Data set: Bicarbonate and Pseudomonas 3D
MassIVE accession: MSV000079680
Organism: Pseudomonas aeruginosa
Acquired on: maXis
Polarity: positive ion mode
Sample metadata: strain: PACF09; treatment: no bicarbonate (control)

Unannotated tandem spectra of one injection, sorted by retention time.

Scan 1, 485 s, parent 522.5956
mass | 97.0558 | 107.0475 | 142.9451 | 184.0726 | 223.1994 | 243.0717 | 253.1071 | 271.3171 | 286.0231 | 294.2236 | 301.1412 | 345.3246 | 433.2550 | 522.5969
Abundance | 19 | 13 | 25 | 14 | 16 | 14 | 16 | 15 | 17 | 15 | 14 | 15 | 19 | 100

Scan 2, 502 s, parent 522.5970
mass | 126.0683 | 135.0851 | 136.0827 | 184.0702 | 266.1136 | 270.3103 | 301.1418 | 351.2386 | 366.6755 | 383.4246 | 384.3633 | 395.2581 | 520.5911 | 522.5977
Abundance | 8 | 10 | 8 | 12 | 8 | 8 | 9 | 8 | 8 | 11 | 9 | 8 | 8 | 100

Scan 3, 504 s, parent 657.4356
mass | 149.0623 | 163.1149 | 219.1789 | 267.1224 | 323.1848 | 324.1895 | 349.2744 | 351.2502 | 377.2933 | 415.1708 | 471.2340 | 503.3166 | 527.2995 | 528.3068
Abundance | 18 | 18 | 14 | 59 | 100 | 26 | 19 | 23 | 18 | 14 | 20 | 16 | 21 | 19

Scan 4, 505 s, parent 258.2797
mass | 90.9452 | 129.0576 | 143.1237 | 145.9125 | 146.0584 | 147.0681 | 148.0712 | 159.0654 | 175.0632 | 186.0535 | 187.0550 | 188.0714 | 189.0779 | 256.2593
Abundance | 6 | 10 | 5 | 6 | 13 | 36 | 9 | 8 | 100 | 7 | 14 | 44 | 6 | 7

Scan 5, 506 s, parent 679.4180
mass | 118.0832 | 184.0740 | 264.2662 | 305.2424 | 323.1860 | 324.1853 | 337.3846 | 349.2363 | 349.2688 | 350.2748 | 351.2502 | 352.2551 | 677.4865 | 679.4142
Abundance | 23 | 30 | 16 | 21 | 16 | 22 | 16 | 22 | 39 | 48 | 99 | 21 | 46 | 100

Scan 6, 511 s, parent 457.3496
mass | 95.0862 | 132.0252 | 211.0886 | 231.0881 | 241.1524 | 310.2759 | 323.8425 | 333.3844 | 360.2899 | 454.2297 | 454.5083 | 455.1411 | 455.5297 | 457.3519
Abundance | 15 | 13 | 15 | 15 | 14 | 14 | 18 | 18 | 14 | 16 | 14 | 15 | 15 | 100

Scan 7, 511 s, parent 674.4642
mass | 91.0704 | 184.0731 | 265.2747 | 267.1248 | 277.1841 | 323.1866 | 324.1915 | 351.2409 | 361.2686 | 363.2997 | 415.1756 | 433.1912 | 471.2391 | 527.3061
Abundance | 17 | 40 | 18 | 94 | 20 | 100 | 31 | 24 | 23 | 29 | 39 | 52 | 39 | 34

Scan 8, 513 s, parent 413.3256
mass | 81.0695 | 109.0687 | 118.0877 | 136.0688 | 153.0528 | 179.1386 | 184.0705 | 239.9467 | 251.1915 | 298.2769 | 311.2112 | 410.3744 | 411.8214 | 413.3240
Abundance | 17 | 19 | 25 | 16 | 31 | 17 | 27 | 17 | 16 | 20 | 16 | 17 | 20 | 100

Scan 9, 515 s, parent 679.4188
mass | 184.0715 | 209.1032 | 236.9356 | 265.1806 | 306.2098 | 350.2754 | 351.2538 | 352.2528 | 379.2612 | 381.1006 | 394.3355 | 536.4997 | 604.3721 | 679.4191
Abundance | 14 | 5 | 5 | 5 | 5 | 7 | 7 | 5 | 6 | 5 | 6 | 5 | 5 | 100

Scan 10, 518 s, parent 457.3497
mass | 57.0759 | 101.0802 | 120.0834 | 124.0807 | 132.1027 | 144.0287 | 203.1808 | 274.0057 | 309.2468 | 347.2708 | 361.2710 | 454.4994 | 455.5048 | 457.3499
Abundance | 9 | 7 | 6 | 8 | 8 | 7 | 8 | 7 | 7 | 7 | 7 | 15 | 7 | 100

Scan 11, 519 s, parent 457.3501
mass | 109.1018 | 131.0287 | 136.0594 | 179.1251 | 183.0708 | 203.1751 | 219.2112 | 235.0962 | 273.9826 | 283.2899 | 321.2286 | 398.9338 | 454.5005 | 457.3505
Abundance | 14 | 13 | 11 | 16 | 15 | 14 | 14 | 17 | 14 | 12 | 12 | 11 | 16 | 100

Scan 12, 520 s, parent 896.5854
mass | 97.1008 | 144.0739 | 162.0783 | 266.1780 | 271.1664 | 290.1054 | 325.2752 | 339.2929 | 494.5633 | 502.3076 | 563.5015 | 564.5086 | 565.5123 | 896.5811
Abundance | 22 | 13 | 43 | 14 | 13 | 14 | 33 | 16 | 13 | 15 | 100 | 59 | 15 | 27

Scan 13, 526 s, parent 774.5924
mass | 133.0867 | 138.0653 | 139.0622 | 177.1139 | 184.0734 | 377.2635 | 385.2828 | 421.2553 | 461.2820 | 630.5490 | 631.5650 | 632.5740 | 770.5415 | 774.5836
Abundance | 20 | 14 | 12 | 14 | 100 | 17 | 12 | 16 | 16 | 17 | 20 | 16 | 16 | 13

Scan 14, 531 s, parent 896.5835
mass | 67.0779 | 145.1045 | 162.0769 | 184.0732 | 215.1338 | 239.2330 | 313.2722 | 325.2704 | 334.0956 | 562.0378 | 563.5052 | 564.5089 | 565.5154 | 577.5444
Abundance | 9 | 9 | 46 | 10 | 10 | 10 | 10 | 11 | 10 | 12 | 100 | 41 | 11 | 10

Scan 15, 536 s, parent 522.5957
mass | 139.1160 | 141.0641 | 177.1243 | 179.0580 | 205.0833 | 236.1612 | 266.1582 | 270.3130 | 279.1922 | 291.0810 | 464.5342 | 507.6630 | 520.1998 | 522.5969
Abundance | 3 | 3 | 3 | 3 | 3 | 3 | 3 | 4 | 3 | 3 | 3 | 3 | 3 | 100

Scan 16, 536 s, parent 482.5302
mass | 100.0434 | 128.9885 | 132.1069 | 137.1069 | 140.0719 | 149.1377 | 205.1288 | 230.2479 | 254.2836 | 283.2057 | 323.3227 | 464.5099 | 464.5473 | 482.5277
Abundance | 10 | 11 | 13 | 13 | 11 | 16 | 12 | 17 | 26 | 12 | 11 | 19 | 18 | 100

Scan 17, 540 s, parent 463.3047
mass | 95.0884 | 121.0615 | 155.0389 | 192.0933 | 195.0859 | 195.1359 | 199.0513 | 218.9057 | 253.1805 | 351.1847 | 375.3406 | 417.3323 | 461.3198 | 463.3064
Abundance | 51 | 39 | 43 | 53 | 40 | 40 | 40 | 44 | 42 | 98 | 43 | 41 | 39 | 100

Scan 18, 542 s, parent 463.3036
mass | 105.0741 | 125.0735 | 131.0901 | 135.0456 | 153.1262 | 181.1073 | 239.0481 | 242.2481 | 242.2906 | 298.3228 | 348.2308 | 351.1807 | 461.3795 | 463.3010
Abundance | 31 | 39 | 28 | 29 | 28 | 29 | 31 | 35 | 27 | 28 | 30 | 63 | 33 | 100

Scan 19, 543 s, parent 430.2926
mass | 81.0720 | 109.0982 | 113.0591 | 120.0803 | 149.0593 | 173.0997 | 193.0939 | 195.0622 | 209.1025 | 271.2415 | 318.1669 | 319.1815 | 428.3159 | 430.2923
Abundance | 14 | 23 | 15 | 53 | 43 | 19 | 14 | 13 | 14 | 15 | 16 | 21 | 15 | 100

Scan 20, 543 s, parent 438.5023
mass | 95.0839 | 132.1010 | 161.0962 | 163.0753 | 163.1515 | 209.1162 | 210.1214 | 235.1626 | 237.1113 | 239.1461 | 242.2938 | 270.2537 | 391.2850 | 438.5023
Abundance | 11 | 14 | 15 | 11 | 10 | 39 | 15 | 10 | 19 | 10 | 14 | 11 | 13 | 100

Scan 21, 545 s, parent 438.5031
mass | 81.0694 | 86.0958 | 91.0608 | 124.1161 | 153.0564 | 155.9285 | 203.0363 | 227.0681 | 249.1445 | 256.2925 | 271.2486 | 309.3341 | 390.3217 | 438.5037
Abundance | 10 | 11 | 9 | 11 | 11 | 11 | 12 | 9 | 9 | 10 | 10 | 10 | 10 | 100

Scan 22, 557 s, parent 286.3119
mass | 83.0630 | 146.0592 | 147.0682 | 149.1355 | 174.0571 | 175.0638 | 176.0664 | 186.0559 | 186.0858 | 187.0604 | 188.0710 | 189.0724 | 202.0841 | 271.2521
Abundance | 19 | 23 | 35 | 14 | 32 | 100 | 25 | 97 | 14 | 43 | 30 | 14 | 16 | 15

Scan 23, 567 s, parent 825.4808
mass | 175.1431 | 184.0738 | 185.0768 | 219.2138 | 265.2608 | 272.3001 | 284.0025 | 305.9826 | 306.9840 | 350.3144 | 491.0503 | 666.4816 | 687.6099 | 825.4692
Abundance | 15 | 100 | 20 | 14 | 13 | 16 | 18 | 90 | 19 | 16 | 13 | 15 | 20 | 36

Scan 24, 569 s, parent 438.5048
mass | 125.0748 | 145.0756 | 147.1167 | 149.1308 | 159.1170 | 188.1460 | 214.2521 | 224.1213 | 265.2613 | 282.2671 | 309.2818 | 419.3586 | 436.1859 | 438.5045
Abundance | 4 | 4 | 4 | 4 | 4 | 4 | 4 | 4 | 8 | 4 | 4 | 4 | 4 | 100

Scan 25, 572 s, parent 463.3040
mass | 85.1025 | 123.0420 | 127.0678 | 138.1144 | 181.0450 | 225.0444 | 242.2465 | 242.2826 | 256.2668 | 270.2838 | 319.3058 | 351.1758 | 461.3654 | 463.3050
Abundance | 17 | 15 | 16 | 15 | 16 | 16 | 25 | 26 | 16 | 24 | 16 | 29 | 17 | 100

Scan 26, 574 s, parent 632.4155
mass | 166.0986 | 169.0466 | 184.0728 | 251.0921 | 262.1505 | 291.1596 | 293.1728 | 349.2962 | 417.3296 | 520.2957 | 572.3876 | 629.4618 | 630.3962 | 632.4139
Abundance | 19 | 19 | 33 | 55 | 21 | 23 | 34 | 23 | 19 | 20 | 26 | 23 | 33 | 100

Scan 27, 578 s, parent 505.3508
mass | 109.0312 | 124.0843 | 125.0880 | 184.0712 | 212.0771 | 213.1321 | 213.2337 | 259.7185 | 280.0870 | 284.0030 | 313.2834 | 391.2114 | 441.3322 | 505.3509
Abundance | 23 | 35 | 26 | 34 | 21 | 24 | 22 | 25 | 24 | 22 | 22 | 34 | 22 | 100

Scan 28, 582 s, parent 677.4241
mass | 83.0630 | 184.0810 | 248.1448 | 253.0696 | 279.0860 | 375.1593 | 506.2875 | 617.4017 | 618.4077 | 648.6280 | 674.4596 | 675.4713 | 675.5029 | 677.4237
Abundance | 15 | 12 | 14 | 18 | 12 | 11 | 14 | 41 | 16 | 11 | 26 | 15 | 13 | 100

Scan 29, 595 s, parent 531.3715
mass | 110.0839 | 130.0882 | 138.0933 | 141.0996 | 305.1310 | 306.1340 | 361.1940 | 362.1960 | 417.2560 | 418.2599 | 472.3304 | 473.3166 | 474.3146 | 495.3037
Abundance | 6 | 6 | 6 | 6 | 35 | 10 | 100 | 33 | 53 | 16 | 7 | 36 | 13 | 7

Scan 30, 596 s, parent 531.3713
mass | 106.0891 | 143.0877 | 194.1257 | 217.9031 | 247.2056 | 268.2966 | 291.2270 | 305.1347 | 361.1934 | 361.2495 | 362.2012 | 417.2552 | 473.3181 | 528.5511
Abundance | 12 | 11 | 12 | 11 | 14 | 11 | 12 | 28 | 100 | 11 | 29 | 42 | 30 | 12

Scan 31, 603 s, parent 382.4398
mass | 73.0602 | 79.0558 | 95.0898 | 97.1009 | 114.9696 | 123.1214 | 124.9990 | 213.1668 | 214.2507 | 247.1152 | 307.2675 | 315.2636 | 338.3709 | 382.4393
Abundance | 14 | 12 | 16 | 14 | 15 | 16 | 12 | 13 | 19 | 14 | 13 | 13 | 14 | 100

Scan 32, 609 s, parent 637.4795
mass | 124.0895 | 181.1581 | 223.1465 | 269.1464 | 311.1522 | 335.2664 | 351.3250 | 353.2025 | 354.2025 | 381.2728 | 465.3351 | 553.4216 | 577.4601 | 637.4708
Abundance | 25 | 25 | 100 | 37 | 21 | 24 | 18 | 28 | 23 | 33 | 47 | 23 | 36 | 22

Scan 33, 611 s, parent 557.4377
mass | 101.0961 | 119.0984 | 132.1048 | 147.0840 | 159.0942 | 165.1688 | 169.0490 | 208.1351 | 215.1420 | 260.1702 | 298.2780 | 388.3715 | 517.4927 | 557.4393
Abundance | 15 | 14 | 17 | 17 | 16 | 16 | 17 | 23 | 15 | 22 | 14 | 15 | 14 | 100

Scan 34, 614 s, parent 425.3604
mass | 101.0721 | 107.0868 | 110.1048 | 111.0790 | 118.0856 | 119.0897 | 123.0864 | 125.0990 | 165.0896 | 167.8467 | 184.2074 | 303.3080 | 349.3256 | 425.3600
Abundance | 15 | 6 | 6 | 8 | 6 | 7 | 7 | 6 | 6 | 7 | 8 | 6 | 6 | 100

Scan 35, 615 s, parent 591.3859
mass | 139.0768 | 159.1243 | 167.0699 | 185.0792 | 195.0645 | 196.0648 | 213.0763 | 214.0837 | 236.0668 | 369.1563 | 479.2668 | 481.2765 | 548.6575 | 591.3869
Abundance | 15 | 9 | 17 | 14 | 21 | 9 | 64 | 9 | 9 | 9 | 29 | 21 | 10 | 100

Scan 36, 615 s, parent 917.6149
mass | 415.1743 | 471.2374 | 472.2419 | 473.2383 | 527.3002 | 563.2262 | 581.2383 | 582.2378 | 583.3594 | 637.2977 | 676.3612 | 693.3576 | 731.4183 | 732.4148
Abundance | 58 | 100 | 48 | 30 | 97 | 50 | 33 | 29 | 29 | 41 | 39 | 45 | 32 | 29

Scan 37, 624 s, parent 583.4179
mass | 151.0732 | 161.0586 | 179.0695 | 189.0529 | 193.0481 | 197.0837 | 198.0894 | 207.0661 | 211.0582 | 225.0759 | 226.0734 | 254.2860 | 281.1376 | 282.3135
Abundance | 12 | 14 | 24 | 14 | 14 | 14 | 17 | 30 | 19 | 100 | 16 | 27 | 19 | 25

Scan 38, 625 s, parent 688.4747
mass | 223.0989 | 225.0740 | 251.0913 | 252.0967 | 269.1031 | 308.1500 | 325.1632 | 551.5004 | 628.4556 | 629.4393 | 631.4142 | 685.4280 | 686.4482 | 688.4708
Abundance | 12 | 9 | 73 | 11 | 84 | 14 | 22 | 45 | 30 | 12 | 22 | 26 | 36 | 100

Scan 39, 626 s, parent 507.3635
mass | 105.0718 | 123.1164 | 151.1130 | 240.2732 | 254.2834 | 256.2632 | 258.2731 | 282.3096 | 286.3094 | 350.0240 | 354.3888 | 395.2434 | 504.5136 | 507.3629
Abundance | 23 | 24 | 24 | 25 | 55 | 30 | 37 | 100 | 64 | 25 | 25 | 26 | 35 | 73

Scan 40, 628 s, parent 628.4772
mass | 122.1021 | 126.0924 | 179.0695 | 189.0600 | 207.0642 | 225.0754 | 225.1306 | 226.0807 | 260.1676 | 299.1473 | 359.2289 | 411.2748 | 454.3236 | 475.2375
Abundance | 7 | 7 | 9 | 11 | 28 | 100 | 7 | 12 | 7 | 25 | 7 | 14 | 7 | 7

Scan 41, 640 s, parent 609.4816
mass | 121.0671 | 202.1222 | 204.1401 | 205.1393 | 220.1476 | 230.1302 | 232.1324 | 248.1270 | 249.1375 | 276.1245 | 277.1305 | 278.1346 | 282.3114 | 425.4033
Abundance | 27 | 39 | 100 | 18 | 14 | 15 | 16 | 20 | 19 | 93 | 22 | 15 | 17 | 18

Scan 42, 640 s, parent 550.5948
mass | 56.9617 | 101.0747 | 137.0975 | 139.1136 | 254.2823 | 265.2865 | 282.3129 | 310.3058 | 322.3511 | 338.3349 | 388.3239 | 438.4627 | 464.5126 | 550.5944
Abundance | 15 | 15 | 14 | 13 | 30 | 14 | 29 | 25 | 16 | 14 | 13 | 14 | 34 | 100

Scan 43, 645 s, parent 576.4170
mass | 137.0953 | 249.8317 | 307.1049 | 315.1823 | 363.1738 | 363.2516 | 364.1772 | 419.2365 | 420.2404 | 475.2928 | 531.5462 | 536.5744 | 537.5906 | 574.4626
Abundance | 16 | 16 | 24 | 18 | 100 | 16 | 37 | 36 | 36 | 41 | 15 | 55 | 19 | 16

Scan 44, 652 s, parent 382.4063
mass | 137.0725 | 177.0721 | 179.1387 | 203.1793 | 247.1314 | 252.2683 | 280.3071 | 284.2960 | 285.3014 | 312.3452 | 327.7390 | 340.3575 | 380.3846 | 382.4067
Abundance | 14 | 14 | 15 | 14 | 14 | 19 | 17 | 15 | 14 | 14 | 15 | 33 | 31 | 100

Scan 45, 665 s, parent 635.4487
mass | 121.1028 | 169.0414 | 181.1527 | 260.1576 | 264.2656 | 281.1392 | 494.5681 | 522.3212 | 523.3275 | 595.0004 | 618.5176 | 632.6129 | 633.4318 | 635.4463
Abundance | 15 | 13 | 14 | 19 | 15 | 13 | 14 | 16 | 21 | 13 | 15 | 23 | 63 | 100

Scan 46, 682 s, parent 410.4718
mass | 95.0840 | 112.1206 | 119.0876 | 134.0609 | 137.1373 | 139.1372 | 145.1018 | 158.1518 | 163.1466 | 167.1008 | 200.1038 | 242.2922 | 261.2487 | 410.4715
Abundance | 8 | 8 | 9 | 8 | 8 | 12 | 8 | 8 | 9 | 9 | 9 | 9 | 9 | 100

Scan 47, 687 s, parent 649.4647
mass | 177.0620 | 213.0745 | 214.0862 | 264.2692 | 423.1956 | 477.3154 | 535.3245 | 536.3275 | 536.5679 | 537.3430 | 589.4459 | 590.4570 | 647.4517 | 649.4653
Abundance | 7 | 28 | 8 | 17 | 8 | 10 | 16 | 7 | 7 | 25 | 26 | 9 | 68 | 100

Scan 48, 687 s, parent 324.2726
mass | 91.0532 | 99.0114 | 108.0826 | 112.0230 | 128.0498 | 135.1149 | 138.0374 | 186.2231 | 201.1821 | 230.1668 | 242.1438 | 256.2638 | 296.1465 | 324.2722
Abundance | 13 | 20 | 23 | 27 | 14 | 28 | 13 | 15 | 13 | 14 | 16 | 15 | 13 | 100

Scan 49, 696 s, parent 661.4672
mass | 82.9597 | 125.0675 | 152.0532 | 179.0681 | 207.0613 | 225.0730 | 354.1801 | 512.7244 | 521.4514 | 536.5818 | 549.3406 | 549.4385 | 613.1013 | 661.4631
Abundance | 13 | 12 | 15 | 14 | 11 | 18 | 12 | 11 | 14 | 12 | 21 | 12 | 13 | 100

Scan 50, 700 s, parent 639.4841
mass | 86.0940 | 102.0780 | 151.0770 | 179.0686 | 197.0807 | 207.0655 | 211.0681 | 225.0778 | 225.1164 | 264.2813 | 316.2354 | 490.9501 | 505.4765 | 546.3421
Abundance | 12 | 15 | 21 | 18 | 17 | 19 | 11 | 100 | 12 | 12 | 12 | 15 | 13 | 11

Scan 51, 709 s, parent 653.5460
mass | 137.0653 | 161.0559 | 162.1327 | 187.1086 | 190.1236 | 192.1391 | 207.0709 | 225.0763 | 226.0830 | 239.1559 | 243.0869 | 264.1255 | 265.1254 | 337.2061
Abundance | 12 | 15 | 12 | 11 | 18 | 19 | 15 | 100 | 14 | 11 | 14 | 68 | 13 | 13

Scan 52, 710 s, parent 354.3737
mass | 84.0815 | 97.1009 | 120.0942 | 124.0386 | 147.1105 | 168.0787 | 240.1435 | 284.2956 | 294.1384 | 298.3095 | 309.8306 | 336.3589 | 337.3643 | 354.3759
Abundance | 18 | 10 | 11 | 11 | 10 | 11 | 10 | 20 | 10 | 15 | 12 | 13 | 11 | 100

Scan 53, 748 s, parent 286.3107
mass | 96.8834 | 124.0906 | 130.0677 | 146.0615 | 147.0675 | 162.0551 | 174.0548 | 175.0633 | 176.0680 | 186.0554 | 187.1000 | 188.0711 | 240.2347 | 244.1210
Abundance | 16 | 19 | 15 | 23 | 45 | 21 | 25 | 100 | 19 | 84 | 17 | 29 | 17 | 19

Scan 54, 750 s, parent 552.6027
mass | 85.1004 | 93.0688 | 96.9184 | 254.2830 | 255.2994 | 268.2307 | 282.3140 | 283.3160 | 409.0524 | 438.4659 | 492.5498 | 508.5392 | 509.5450 | 550.6193
Abundance | 12 | 13 | 12 | 13 | 15 | 13 | 26 | 29 | 12 | 12 | 13 | 100 | 76 | 52

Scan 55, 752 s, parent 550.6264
mass | 88.0730 | 111.0536 | 226.2519 | 254.2856 | 256.2598 | 282.3098 | 283.3153 | 310.3127 | 325.2087 | 508.5421 | 509.5509 | 510.5522 | 548.5997 | 550.6223
Abundance | 12 | 13 | 12 | 24 | 13 | 20 | 16 | 12 | 12 | 100 | 50 | 15 | 16 | 50

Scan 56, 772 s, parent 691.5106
mass | 101.0579 | 141.1537 | 221.1425 | 224.0996 | 303.0858 | 309.2831 | 317.2850 | 323.1794 | 335.1781 | 430.0038 | 454.3799 | 551.4977 | 689.4972 | 691.5115
Abundance | 21 | 16 | 16 | 22 | 18 | 18 | 16 | 17 | 19 | 16 | 16 | 38 | 19 | 100

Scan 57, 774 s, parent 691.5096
mass | 175.1031 | 191.1784 | 283.2552 | 357.1515 | 421.2190 | 453.3123 | 551.4955 | 579.3808 | 580.3786 | 599.7009 | 687.3431 | 689.4947 | 689.5460 | 691.5068
Abundance | 15 | 11 | 14 | 15 | 15 | 14 | 29 | 13 | 19 | 14 | 17 | 23 | 22 | 100

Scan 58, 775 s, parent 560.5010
mass | 101.0739 | 121.1046 | 124.0894 | 154.1286 | 211.0904 | 255.2235 | 289.2555 | 304.2081 | 455.3127 | 515.3909 | 517.4011 | 557.3887 | 557.4845 | 560.4990
Abundance | 9 | 7 | 9 | 8 | 7 | 10 | 6 | 7 | 9 | 6 | 7 | 8 | 6 | 100

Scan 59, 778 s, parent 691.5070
mass | 131.0758 | 277.2219 | 306.2427 | 439.1945 | 522.6041 | 523.3268 | 551.5107 | 579.3239 | 579.3733 | 580.4058 | 621.4448 | 688.8758 | 689.4970 | 691.5058
Abundance | 11 | 9 | 9 | 8 | 8 | 8 | 11 | 10 | 9 | 9 | 9 | 8 | 26 | 100

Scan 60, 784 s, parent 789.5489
mass | 171.1179 | 184.0996 | 194.8577 | 217.0795 | 279.0917 | 282.0931 | 297.1016 | 328.0657 | 353.1690 | 677.4171 | 730.5172 | 786.5781 | 787.5859 | 789.5453
Abundance | 11 | 12 | 11 | 13 | 13 | 11 | 23 | 16 | 15 | 12 | 12 | 16 | 11 | 100

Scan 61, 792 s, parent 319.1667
mass | 130.1019 | 166.0636 | 197.0784 | 207.1413 | 213.1139 | 222.0931 | 230.1427 | 238.1103 | 261.1144 | 278.1109 | 278.1390 | 279.1403 | 317.2823 | 319.1671
Abundance | 14 | 12 | 14 | 14 | 24 | 13 | 19 | 27 | 17 | 13 | 21 | 20 | 14 | 100
